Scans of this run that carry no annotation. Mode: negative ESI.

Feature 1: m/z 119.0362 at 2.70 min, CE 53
abundant [>20%]: 72.993	75.009	91.973	119.036
less abundant [5-20%]: 91.886

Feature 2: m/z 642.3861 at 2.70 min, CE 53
abundant [>20%]: 61.988	403.357	579.391
less abundant [5-20%]: 59.014	67.008	91.976	308.269
low abundance [<5%]: 76.090	85.030

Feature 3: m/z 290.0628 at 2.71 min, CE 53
abundant [>20%]: 50.700	71.192	78.971	88.769	91.974	99.276	158.726	170.340	237.497	263.492
less abundant [5-20%]: 52.636	54.221

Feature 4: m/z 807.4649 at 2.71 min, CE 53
abundant [>20%]: 91.975	403.360	424.396	579.388	674.190
less abundant [5-20%]: 60.029	71.014	205.776	342.839	604.243	752.390	786.805

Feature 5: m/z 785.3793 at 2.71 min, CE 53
abundant [>20%]: 79.957	80.966	125.026	204.982
less abundant [5-20%]: 56.971	68.998	74.050	91.974	97.031	400.782

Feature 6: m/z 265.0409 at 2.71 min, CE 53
abundant [>20%]: 55.301	58.725	62.583	79.496	96.961	106.566

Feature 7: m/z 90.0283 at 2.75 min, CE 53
abundant [>20%]: 90.028
low abundance [<5%]: 72.017	75.039	88.012

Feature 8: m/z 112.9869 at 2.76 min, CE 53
abundant [>20%]: 68.996
less abundant [5-20%]: 54.050	71.664	80.185	81.109	91.827	100.229	106.551	110.394
low abundance [<5%]: 73.810

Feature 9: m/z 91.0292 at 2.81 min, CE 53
abundant [>20%]: 91.029
less abundant [5-20%]: 52.368	60.321	68.201	70.857	82.296	88.425

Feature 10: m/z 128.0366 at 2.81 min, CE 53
abundant [>20%]: 128.037
low abundance [<5%]: 82.030	91.975

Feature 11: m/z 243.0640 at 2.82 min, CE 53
abundant [>20%]: 119.052	163.041
less abundant [5-20%]: 93.035
low abundance [<5%]: 91.056	91.976	148.037

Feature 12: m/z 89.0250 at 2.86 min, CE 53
abundant [>20%]: 89.025
low abundance [<5%]: 71.014	87.009

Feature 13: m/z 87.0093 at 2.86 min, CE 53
abundant [>20%]: 87.009
less abundant [5-20%]: 57.215	57.678	58.487	58.778

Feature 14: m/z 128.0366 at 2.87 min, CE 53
abundant [>20%]: 51.208	51.807	58.480	58.773	59.793	64.477	66.321	75.848	84.944	107.058	116.940

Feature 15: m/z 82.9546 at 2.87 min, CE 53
abundant [>20%]: 82.955
less abundant [5-20%]: 66.959
low abundance [<5%]: 50.964

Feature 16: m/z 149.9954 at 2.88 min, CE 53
abundant [>20%]: 91.081	106.006	117.899	149.995

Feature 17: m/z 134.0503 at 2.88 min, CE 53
abundant [>20%]: 134.050
less abundant [5-20%]: 53.364	63.642	65.533	96.223	118.354

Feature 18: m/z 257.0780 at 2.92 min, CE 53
abundant [>20%]: 61.593	68.229	71.353	73.556	79.388	91.976	113.996	130.528	157.293

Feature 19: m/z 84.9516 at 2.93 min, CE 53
abundant [>20%]: 84.952
less abundant [5-20%]: 68.956
low abundance [<5%]: 52.961	59.943	67.033	76.946

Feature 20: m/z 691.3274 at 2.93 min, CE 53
abundant [>20%]: 79.958	131.039	146.062	226.019
less abundant [5-20%]: 80.966
low abundance [<5%]: 50.024	91.976	93.035	150.988	173.909	358.846	441.208

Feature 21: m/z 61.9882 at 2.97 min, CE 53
abundant [>20%]: 61.988

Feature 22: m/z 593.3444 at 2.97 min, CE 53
abundant [>20%]: 52.947	74.025	91.974	115.847	287.754	464.300

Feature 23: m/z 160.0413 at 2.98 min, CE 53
abundant [>20%]: 160.042
less abundant [5-20%]: 58.030
low abundance [<5%]: 58.036	92.051	116.052	118.031	118.052

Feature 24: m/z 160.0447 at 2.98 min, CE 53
abundant [>20%]: 160.041
less abundant [5-20%]: 58.030	116.052	118.052
low abundance [<5%]: 91.974	92.051

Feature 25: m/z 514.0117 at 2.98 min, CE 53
abundant [>20%]: 79.958	134.039	160.041	193.052	273.007	281.036	308.822

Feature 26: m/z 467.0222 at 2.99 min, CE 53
abundant [>20%]: 91.975	131.039	160.042
less abundant [5-20%]: 79.958	239.998	443.699

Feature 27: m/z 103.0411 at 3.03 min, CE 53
abundant [>20%]: 57.034	59.014	73.030	91.973	91.978	103.041

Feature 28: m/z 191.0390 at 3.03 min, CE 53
abundant [>20%]: 80.966
less abundant [5-20%]: 191.038
low abundance [<5%]: 79.958	91.975

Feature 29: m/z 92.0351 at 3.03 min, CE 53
abundant [>20%]: 92.035
less abundant [5-20%]: 57.099	60.941	86.344

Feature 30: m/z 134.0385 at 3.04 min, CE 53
abundant [>20%]: 56.341	59.134	59.444

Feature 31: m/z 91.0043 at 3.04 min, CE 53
abundant [>20%]: 51.163	62.893

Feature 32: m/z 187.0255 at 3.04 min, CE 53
abundant [>20%]: 91.975	99.046	115.022	125.026	187.028
less abundant [5-20%]: 52.992	89.881	114.937

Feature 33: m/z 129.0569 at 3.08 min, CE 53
abundant [>20%]: 72.055	84.944	85.079	91.976	99.927	117.843

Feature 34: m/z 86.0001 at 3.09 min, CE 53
abundant [>20%]: 86.000
less abundant [5-20%]: 56.034

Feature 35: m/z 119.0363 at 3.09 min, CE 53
abundant [>20%]: 72.993	73.997	75.009	76.013

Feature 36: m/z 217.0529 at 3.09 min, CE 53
abundant [>20%]: 115.022	217.053
less abundant [5-20%]: 53.400	58.451	73.239

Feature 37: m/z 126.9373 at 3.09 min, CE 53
abundant [>20%]: 51.290	62.783	67.044	82.947	100.329

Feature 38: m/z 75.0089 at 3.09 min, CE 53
abundant [>20%]: 75.009
less abundant [5-20%]: 52.315	58.086	69.230

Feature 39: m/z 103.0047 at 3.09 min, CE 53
abundant [>20%]: 57.034	59.014	73.030

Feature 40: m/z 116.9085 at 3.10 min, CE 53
abundant [>20%]: 73.030	99.927
less abundant [5-20%]: 51.945

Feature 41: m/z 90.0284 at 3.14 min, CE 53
abundant [>20%]: 90.028
low abundance [<5%]: 55.938	58.426	74.091	78.167

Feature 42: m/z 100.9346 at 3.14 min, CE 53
abundant [>20%]: 76.947	81.942	100.935

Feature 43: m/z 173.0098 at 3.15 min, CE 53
abundant [>20%]: 66.235	84.827	111.010	144.767
less abundant [5-20%]: 61.686

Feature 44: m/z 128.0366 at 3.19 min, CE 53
abundant [>20%]: 128.037
low abundance [<5%]: 58.991	73.047	82.030	86.935	91.974

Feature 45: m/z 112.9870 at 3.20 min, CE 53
abundant [>20%]: 68.996
less abundant [5-20%]: 68.889	81.953

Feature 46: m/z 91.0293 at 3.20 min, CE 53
abundant [>20%]: 91.029
less abundant [5-20%]: 60.806	62.424	62.657	63.735	68.042	69.712	71.834	88.165

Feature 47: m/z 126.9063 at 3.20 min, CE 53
abundant [>20%]: 126.906
less abundant [5-20%]: 82.947
low abundance [<5%]: 81.043	85.940

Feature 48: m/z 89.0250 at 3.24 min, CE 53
abundant [>20%]: 89.025
low abundance [<5%]: 71.014	87.009

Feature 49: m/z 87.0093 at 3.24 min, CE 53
abundant [>20%]: 87.009
less abundant [5-20%]: 59.014	65.974	66.823	67.817	69.560	70.292

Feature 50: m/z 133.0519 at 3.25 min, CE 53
abundant [>20%]: 71.014	72.993	133.052
less abundant [5-20%]: 69.035	75.009	76.890	87.010	91.973

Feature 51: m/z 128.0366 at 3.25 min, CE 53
abundant [>20%]: 68.907	78.936	84.944	125.063

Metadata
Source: Rattus norvegicus
Mass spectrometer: Thermo Q Exactive Orbitrap
This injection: time: 3 weeks treatment; dose: 15 mg/kg/day; health: control (group housed); material: serum; treatment: fluoxetine; chromatography: HILIC; SeQuant ZIC-HILIC (150 x 2.1mm,5um)
Study: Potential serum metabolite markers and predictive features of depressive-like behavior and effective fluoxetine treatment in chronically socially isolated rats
